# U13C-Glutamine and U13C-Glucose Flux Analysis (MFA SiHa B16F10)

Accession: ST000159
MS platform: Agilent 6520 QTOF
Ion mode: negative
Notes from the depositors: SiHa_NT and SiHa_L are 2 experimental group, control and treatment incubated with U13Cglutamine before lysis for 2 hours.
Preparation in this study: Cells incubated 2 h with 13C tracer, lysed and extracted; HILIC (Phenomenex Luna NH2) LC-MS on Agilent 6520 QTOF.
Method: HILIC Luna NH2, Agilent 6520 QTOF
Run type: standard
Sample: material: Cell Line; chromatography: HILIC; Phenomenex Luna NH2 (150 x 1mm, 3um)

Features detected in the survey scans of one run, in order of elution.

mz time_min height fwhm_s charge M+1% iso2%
623.202 28.11 2.7e3 65 - - -
257.072 28.11 2.2e3 19 - - -
314.985 28.11 1.8e3 57 - - -
408.990 28.11 1.5e3 60 1 40 -
285.048 28.12 1.5e3 120 - - -
193.909 28.14 1.4e3 66 - - -
599.230 28.16 1.4e3 9 - - -
373.050 28.16 1.3e3 37 - - -
323.865 28.16 1.2e3 54 - - -
271.084 28.17 1.7e3 38 - - -
709.188 28.17 1.6e3 130 1 57 -
554.765 28.17 1.6e3 14 - - -
165.979 28.17 1.4e3 16 - - -
705.995 28.17 1.4e3 28 - - -
397.866 28.19 1.9e3 45 - - -
510.889 28.19 1.1e3 8 - - -
631.207 28.21 1.3e3 10 - - -
335.905 28.22 2.2e3 19 - - -
684.174 28.22 1.2e3 29 - - -
405.981 28.24 1.6e3 26 - - -
347.014 28.24 1.1e3 38 - - -
649.219 28.26 2.1e3 108 - - -
607.164 28.26 2.0e3 16 - - -
806.986 28.26 1.3e3 10 - - -
476.843 28.26 1.2e3 8 - - -
283.262 28.26 1.2e3 37 - - -
373.043 28.27 1.3e3 20 - - -
457.233 28.27 1.1e3 26 - - -
318.923 28.27 1.1e3 14 - - -
621.320 28.29 2.1e3 20 1 40 54
549.195 28.29 1.5e3 25 1 46 -
581.313 28.29 1.3e3 22 - - -
455.236 28.29 1.2e3 12 - - -
173.958 28.31 2.9e3 51 - - -
433.834 28.31 2.9e3 71 - - -
650.221 28.31 1.2e3 41 - - -
313.989 28.32 2.4e3 199 - - -
750.681 28.32 1.4e3 53 - - -
573.234 28.32 1.2e3 51 - - -
494.800 28.34 1.8e3 41 - - -
313.904 28.36 2.3e3 13 - - -
510.890 28.36 1.4e3 19 - - -
554.772 28.36 1.4e3 29 - - -
806.999 28.36 1.2e3 13 - - -
485.253 28.37 1.6e3 7 - - -
672.709 28.37 1.5e3 46 - - -
1016.002 28.37 1.1e3 47 - - -
605.197 28.39 1.5e3 30 - - -
683.172 28.41 2.4e3 154 - - -
335.909 28.41 2.1e3 12 - - -
475.844 28.41 1.2e3 43 - - -
607.168 28.42 2.2e3 8 1 57 -
427.002 28.42 1.3e3 32 - - -
416.824 28.44 1.4e3 15 - - -
242.105 28.44 1.3e3 36 - - -
454.871 28.44 1.2e3 26 - - -
549.195 28.46 1.6e3 7 - - -
389.981 28.46 1.4e3 44 - - -
513.299 28.46 1.1e3 6 - - -
196.993 28.47 1.3e3 11 - - -
258.923 28.47 1.2e3 8 - - -
599.320 28.49 2.8e3 30 1 47 -
286.911 28.49 1.5e3 11 - - -
624.201 28.49 1.5e3 36 - - -
607.163 28.51 2.7e3 16 1 44 -
501.770 28.51 1.8e3 100 - - -
314.989 28.51 1.7e3 10 - - -
332.005 28.51 1.4e3 10 - - -
207.070 28.51 1.4e3 25 - - -
589.151 28.51 1.2e3 19 - - -
769.153 28.51 1.1e3 105 - - -
268.087 28.52 1.4e3 37 - - -
351.219 28.56 1.9e3 16 - - -
705.991 28.56 1.3e3 23 - - -
690.714 28.56 1.1e3 21 - - -
301.217 28.57 2.6e3 31 - - -
600.237 28.57 1.5e3 13 - - -
295.158 28.57 1.2e3 22 - - -
409.240 28.57 1.1e3 13 - - -
470.219 28.59 2.3e3 46 - - -
281.251 28.59 1.9e3 17 - - -
471.212 28.59 1.8e3 51 - - -
605.190 28.59 1.5e3 9 - - -
367.243 28.59 1.5e3 38 - - -
381.836 28.61 2.4e3 84 - - -
513.296 28.61 1.4e3 22 - - -
286.914 28.61 1.3e3 7 - - -
314.903 28.61 1.2e3 9 - - -
397.206 28.62 1.3e3 10 - - -
332.000 28.62 1.2e3 5 - - -
511.273 28.64 2.8e3 21 - - -
325.024 28.64 1.1e3 16 - - -
397.202 28.66 1.5e3 30 - - -
311.995 28.66 1.4e3 14 - - -
475.179 28.67 2.7e3 32 1 35 -
631.214 28.67 1.4e3 37 - - -
688.714 28.67 1.4e3 19 - - -
605.197 28.67 1.4e3 15 - - -
551.145 28.69 2.1e3 20 - - -
631.751 28.71 1.3e3 12 - - -
599.232 28.72 2.4e3 35 1 62 40
396.190 28.72 1.7e3 21 - - -
606.186 28.72 1.3e3 92 - - -
672.701 28.72 1.2e3 8 - - -
313.900 28.74 2.0e3 22 - - -
331.999 28.74 1.1e3 7 - - -
511.279 28.76 2.7e3 29 - - -
330.018 28.76 1.3e3 18 - - -
257.960 28.76 1.2e3 27 - - -
554.212 28.76 1.1e3 45 - - -
257.071 28.77 2.1e3 36 - - -
256.871 28.77 1.7e3 42 - - -
599.240 28.79 1.9e3 18 - - -
408.993 28.79 1.5e3 37 - - -
635.205 28.79 1.1e3 31 - - -
866.013 28.81 2.0e3 79 - - -
748.678 28.82 1.7e3 48 - - -
296.890 28.82 1.7e3 29 - - -
806.990 28.82 1.6e3 52 - - -
314.985 28.82 1.4e3 14 - - -
607.183 28.82 1.1e3 23 - - -
286.915 28.84 1.5e3 8 - - -
631.743 28.84 1.3e3 32 - - -
389.982 28.84 1.3e3 50 - - -
239.915 28.84 1.2e3 42 - - -
743.140 28.86 1.6e3 144 1 53 -
193.908 28.86 1.5e3 28 - - -
434.833 28.86 1.2e3 17 - - -
670.705 28.87 1.9e3 38 - - -
395.882 28.87 1.3e3 19 - - -
207.071 28.87 1.2e3 43 - - -
235.924 28.87 1.2e3 20 - - -
510.891 28.89 1.1e3 11 - - -
297.244 28.91 1.6e3 31 - - -
572.245 28.91 1.5e3 48 - - -
363.825 28.92 2.9e3 107 - - -
483.176 28.92 2.4e3 26 1 35 -
394.903 28.92 2.0e3 11 - - -
313.905 28.92 1.5e3 8 - - -
474.843 28.94 2.9e3 88 - - -
257.069 28.94 2.3e3 22 - - -
397.865 28.96 1.5e3 15 - - -
624.205 28.96 1.5e3 55 - - -
451.934 28.96 1.4e3 55 - - -
416.824 28.96 1.2e3 10 - - -
378.269 28.96 1.2e3 6 - - -
529.176 28.96 1.1e3 6 - - -
303.232 28.97 2.7e3 19 1 24 -
445.176 28.99 1.1e3 8 - - -
322.868 29.01 1.4e3 57 - - -
242.105 29.01 1.2e3 12 - - -
515.304 29.01 1.2e3 4 - - -
271.086 29.02 2.1e3 37 - - -
649.220 29.02 1.9e3 154 1 48 -
313.899 29.02 1.5e3 18 - - -
399.217 29.04 1.6e3 15 - - -
471.204 29.04 1.3e3 7 - - -
672.706 29.04 1.1e3 26 1 59 -
772.122 29.04 1.1e3 109 - - -
605.197 29.06 1.7e3 52 - - -
349.026 29.06 1.3e3 22 - - -
485.255 29.07 2.4e3 13 - - -
313.228 29.07 1.2e3 8 - - -
267.198 29.07 1.2e3 9 - - -
405.982 29.09 1.5e3 50 - - -
546.227 29.11 2.2e3 106 - - -
299.201 29.11 2.0e3 12 - - -
588.261 29.11 1.1e3 53 - - -
585.338 29.12 1.8e3 25 - - -
285.048 29.12 1.6e3 17 - - -
472.286 29.12 1.1e3 13 - - -
311.999 29.14 1.2e3 25 - - -
455.215 29.17 2.3e3 21 - - -
374.866 29.17 1.5e3 13 - - -
242.103 29.17 1.3e3 41 - - -
307.188 29.17 1.1e3 17 - - -
1040.042 29.19 2.0e3 82 - - -
394.902 29.21 2.0e3 16 - - -
312.226 29.21 1.9e3 38 - - -
405.985 29.21 1.3e3 8 - - -
392.965 29.22 1.8e3 92 - - -
193.055 29.24 2.0e3 72 - - -
425.255 29.24 1.3e3 9 - - -
257.069 29.26 2.1e3 12 - - -
299.207 29.26 1.5e3 12 - - -
330.014 29.26 1.2e3 50 - - -
347.015 29.26 1.1e3 28 - - -
327.219 29.27 2.5e3 29 1 30 -
279.232 29.27 1.9e3 20 - - -
489.174 29.27 1.2e3 26 - - -
497.305 29.29 2.3e3 6 - - -
483.173 29.29 1.6e3 17 - - -
511.284 29.29 1.2e3 8 1 54 -
407.277 29.31 1.6e3 12 - - -
705.996 29.31 1.4e3 35 - - -
632.198 29.31 1.1e3 9 - - -
349.204 29.32 1.5e3 27 - - -
268.087 29.32 1.1e3 43 - - -
311.059 29.32 1.1e3 9 - - -
453.204 29.34 1.6e3 29 - - -
